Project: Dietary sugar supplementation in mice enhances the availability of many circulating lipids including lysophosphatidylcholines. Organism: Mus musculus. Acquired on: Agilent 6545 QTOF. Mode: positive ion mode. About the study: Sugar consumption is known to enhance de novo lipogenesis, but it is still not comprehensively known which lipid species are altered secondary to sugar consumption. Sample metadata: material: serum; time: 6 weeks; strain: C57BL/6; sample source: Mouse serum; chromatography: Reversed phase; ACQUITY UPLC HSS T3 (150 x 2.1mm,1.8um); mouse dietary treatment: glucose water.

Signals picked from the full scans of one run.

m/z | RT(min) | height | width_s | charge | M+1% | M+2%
722.5 | 19.21 | 2.7e2 | 5 | - | - | -
748.5 | 19.22 | 2.6e2 | 4 | - | - | -
704.5 | 19.23 | 3.9e2 | 16 | - | - | -
848.7 | 19.23 | 3.5e2 | 3 | - | - | -
264.9 | 19.23 | 3.4e2 | 4 | - | - | -
715.6 | 19.26 | 8.3e2 | 7 | - | - | -
793.7 | 19.26 | 5.3e2 | 8 | - | - | -
792.6 | 19.26 | 3.1e2 | 3 | - | - | -
832.6 | 19.26 | 3.2e2 | 10 | - | - | -
779.8 | 19.27 | 9.7e2 | 5 | - | - | -
674.6 | 19.28 | 9.7e2 | 6 | 1 | 51 | -
936.6 | 19.28 | 3.8e2 | 12 | - | - | -
793.8 | 19.29 | 6.0e2 | 3 | 1 | 50 | -
782.6 | 19.29 | 4.6e2 | 3 | - | - | -
177.0 | 19.29 | 3.4e2 | 3 | - | - | -
850.6 | 19.30 | 1.1e3 | 7 | 1 | 63 | -
792.6 | 19.30 | 7.0e2 | 3 | - | - | -
564.4 | 19.30 | 5.5e2 | 5 | - | - | -
828.7 | 19.30 | 4.9e2 | 5 | - | - | -
850.7 | 19.30 | 1.1e3 | 6 | 1 | 43 | -
796.7 | 19.30 | 2.8e2 | 4 | - | - | -
818.7 | 19.31 | 9.2e2 | 6 | 1 | 63 | -
788.6 | 19.31 | 3.4e2 | 5 | - | - | -
741.6 | 19.32 | 9.1e2 | 5 | 1 | 51 | -
824.6 | 19.32 | 6.4e2 | 15 | 1 | 66 | -
743.6 | 19.33 | 4.0e2 | 5 | - | - | -
908.5 | 19.33 | 3.6e2 | 6 | - | - | -
590.5 | 19.34 | 3.5e2 | 4 | - | - | -
284.3 | 19.34 | 3.4e2 | 2 | - | - | -
528.4 | 19.35 | 5.0e2 | 43 | - | - | -
716.4 | 19.35 | 3.9e2 | 15 | - | - | -
730.6 | 19.37 | 3.8e2 | 5 | - | - | -
774.6 | 19.37 | 2.7e2 | 3 | - | - | -
704.5 | 19.37 | 2.6e2 | 4 | - | - | -
484.4 | 19.39 | 5.3e2 | 6 | - | - | -
674.6 | 19.42 | 3.4e2 | 4 | - | - | -
840.7 | 19.42 | 3.0e2 | 4 | - | - | -
893.6 | 19.42 | 2.9e2 | 11 | - | - | -
803.6 | 19.43 | 4.8e2 | 7 | - | - | -
716.4 | 19.44 | 3.2e2 | 9 | - | - | -
